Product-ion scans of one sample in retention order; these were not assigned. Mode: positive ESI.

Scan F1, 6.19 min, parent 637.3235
141.0789 [8%]  239.0519 [9%]  337.0286 [39%]  393.0867 [57%]  394.0896 [13%]  469.1084 [10%]  525.1836 [26%]  527.1862 [8%]  581.2432 [100%]  582.2487 [32%].

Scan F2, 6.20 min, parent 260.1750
119.0703 [20%]  145.0896 [17%]  147.0692 [31%]  159.0628 [30%]  173.9390 [20%]  174.0567 [18%]  175.0632 [100%]  177.0720 [29%]  186.0598 [36%]  200.0749 [21%].

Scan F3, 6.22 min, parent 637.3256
147.1170 [18%]  295.1016 [19%]  337.0225 [89%]  393.0902 [76%]  411.1034 [14%]  469.1120 [13%]  525.1750 [47%]  526.1888 [14%]  581.2444 [100%]  582.2437 [35%].

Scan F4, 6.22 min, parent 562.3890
101.0625 [28%]  107.0848 [29%]  111.1182 [32%]  155.1082 [31%]  163.1494 [100%]  164.1519 [35%]  181.1564 [96%]  182.1638 [47%]  300.2034 [29%]  558.7973 [29%].

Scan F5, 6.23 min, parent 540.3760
177.1091 [85%]  287.1821 [100%]  341.2349 [56%]  418.8925 [62%]  479.2562 [68%]  522.3862 [76%]  524.3403 [62%].

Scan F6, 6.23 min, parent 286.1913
155.0447 [23%]  174.0622 [27%]  175.0671 [100%]  176.0659 [52%]  178.0660 [21%]  186.0632 [58%]  201.0810 [21%]  202.0897 [69%]  242.1619 [28%]  258.1505 [28%].

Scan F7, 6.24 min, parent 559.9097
85.1024 [24%]  107.0879 [16%]  123.1176 [15%]  159.0629 [17%]  163.1503 [100%]  164.1519 [17%]  181.1595 [75%]  209.1841 [41%]  272.2047 [30%]  543.5773 [18%].

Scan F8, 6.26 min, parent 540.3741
144.0780 [100%]  149.1334 [74%]  177.1122 [80%]  196.0917 [96%]  205.1199 [76%]  286.1893 [68%]  300.1926 [76%]  371.2848 [82%]  377.2289 [76%]  426.2442 [66%].

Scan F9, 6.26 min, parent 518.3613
133.0867 [78%]  177.1147 [73%]  251.2229 [76%]  283.2635 [63%]  333.1816 [66%]  378.2076 [63%]  399.2635 [56%]  434.2968 [61%]  515.4020 [71%]  516.3721 [100%].

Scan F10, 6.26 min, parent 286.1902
146.0626 [35%]  159.0736 [18%]  174.0586 [49%]  175.0665 [100%]  176.0720 [16%]  186.0570 [72%]  187.0575 [47%]  190.0862 [13%]  202.1000 [16%]  260.1621 [12%].

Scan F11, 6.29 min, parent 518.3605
109.1049 [87%]  133.0866 [81%]  261.1705 [100%]  425.7965 [81%]  516.3411 [81%].

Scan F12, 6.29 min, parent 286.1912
146.0641 [26%]  174.0553 [11%]  175.0675 [50%]  184.0757 [9%]  186.0544 [100%]  188.0725 [14%]  198.0936 [18%]  214.0845 [11%]  216.1138 [15%]  273.2153 [9%].

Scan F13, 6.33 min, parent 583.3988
169.0491 [13%]  170.0513 [10%]  211.1429 [10%]  239.1644 [50%]  286.1839 [14%]  385.2241 [87%]  386.2280 [25%]  437.3231 [100%]  438.3204 [13%]  455.2397 [11%].

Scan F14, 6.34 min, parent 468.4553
86.0669 [13%]  102.0966 [14%]  185.1351 [11%]  267.2626 [16%]  311.2975 [52%]  312.3021 [16%]  326.7771 [9%]  328.3223 [28%]  368.3512 [100%]  369.3528 [17%].

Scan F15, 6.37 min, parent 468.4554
102.0903 [13%]  103.0975 [11%]  174.0565 [8%]  311.2942 [55%]  328.3178 [23%]  368.3552 [100%]  369.3641 [15%]  391.3484 [14%]  413.4042 [8%]  465.3640 [10%].

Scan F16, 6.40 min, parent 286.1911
132.0517 [10%]  146.0628 [19%]  158.0677 [10%]  162.0553 [14%]  175.0669 [100%]  176.0727 [15%]  186.0583 [48%]  188.0710 [29%]  198.0874 [10%]  201.0838 [10%].

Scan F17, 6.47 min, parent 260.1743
133.0569 [25%]  143.0771 [25%]  146.0648 [37%]  147.0695 [35%]  159.0652 [38%]  175.0670 [100%]  184.0699 [20%]  186.0558 [47%]  188.0732 [88%]  257.1473 [30%].

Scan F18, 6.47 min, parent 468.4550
83.0833 [7%]  175.0588 [7%]  184.1662 [10%]  268.0240 [7%]  286.1779 [7%]  311.2957 [62%]  312.2922 [15%]  328.3227 [31%]  368.3537 [100%]  369.3603 [11%].

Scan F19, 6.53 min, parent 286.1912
146.0646 [23%]  147.0734 [12%]  175.0672 [79%]  180.0795 [13%]  186.0591 [100%]  187.0623 [14%]  189.0771 [15%]  200.0754 [15%]  202.0903 [10%]  284.3017 [13%].

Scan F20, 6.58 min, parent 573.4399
212.0894 [8%]  244.1431 [8%]  270.1917 [19%]  271.2802 [8%]  284.1758 [8%]  286.1833 [9%]  287.1791 [8%]  288.1945 [17%]  537.3683 [9%]  573.4348 [100%].

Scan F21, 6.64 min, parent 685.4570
242.7366 [69%]  260.1608 [98%]  286.1718 [89%]  312.2943 [44%]  316.2383 [56%]  380.4655 [69%]  485.3441 [47%]  501.3289 [56%]  561.2390 [73%]  568.9977 [100%].

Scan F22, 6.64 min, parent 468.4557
85.1056 [8%]  102.0900 [10%]  129.9863 [8%]  172.1179 [17%]  311.2954 [43%]  328.3184 [16%]  368.3524 [100%]  369.3577 [21%]  412.3540 [8%]  427.2693 [7%].

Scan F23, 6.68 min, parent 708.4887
83.0892 [84%]  177.1144 [64%]  178.1169 [87%]  180.1132 [91%]  333.2044 [64%]  393.2805 [78%]  495.2544 [82%]  515.5315 [76%]  547.3137 [73%]  608.4036 [100%].

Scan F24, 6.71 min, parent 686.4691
90.9786 [85%]  117.0895 [85%]  133.0867 [82%]  312.2509 [97%]  377.2167 [82%]  379.1754 [88%]  431.4191 [82%]  642.9388 [76%]  650.8997 [100%]  659.4823 [76%].

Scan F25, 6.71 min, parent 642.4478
89.0674 [78%]  117.0964 [59%]  144.0781 [57%]  172.1197 [63%]  175.1099 [71%]  188.1053 [96%]  199.1027 [73%]  255.1688 [88%]  325.9261 [100%]  639.4522 [59%].

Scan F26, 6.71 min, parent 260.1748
130.0669 [14%]  144.0475 [13%]  146.0651 [52%]  160.0616 [16%]  175.0653 [100%]  176.0774 [13%]  188.0723 [31%]  189.0770 [22%]  198.0875 [21%]  232.1107 [22%].

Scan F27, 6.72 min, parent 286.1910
147.0721 [41%]  174.0534 [17%]  175.0660 [75%]  176.0754 [26%]  184.0791 [18%]  186.0562 [100%]  188.0761 [31%]  198.0946 [31%]  202.0949 [20%]  284.2087 [31%].

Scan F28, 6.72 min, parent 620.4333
133.0867 [72%]  240.9535 [65%]  287.1933 [72%]  290.1827 [100%]  393.2055 [56%]  412.2009 [58%]  447.2789 [74%]  465.2793 [63%]  469.3307 [70%]  576.4248 [60%].

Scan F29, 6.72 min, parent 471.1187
102.0906 [8%]  116.0566 [14%]  172.1161 [100%]  173.1080 [9%]  277.9460 [8%]  298.0319 [9%]  311.3055 [8%]  312.2960 [12%]  368.3577 [42%]  369.3468 [8%].

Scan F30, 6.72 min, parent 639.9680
157.0836 [72%]  177.1112 [85%]  210.1167 [100%]  289.1628 [85%]  324.2251 [92%]  359.1758 [87%]  375.1766 [90%]  441.2193 [77%]  559.3709 [79%]  583.5073 [79%].

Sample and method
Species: Pseudomonas aeruginosa
MS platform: microTOF LC
Extract: ethyl acetate/methanol
Strain: PA14
Genotype: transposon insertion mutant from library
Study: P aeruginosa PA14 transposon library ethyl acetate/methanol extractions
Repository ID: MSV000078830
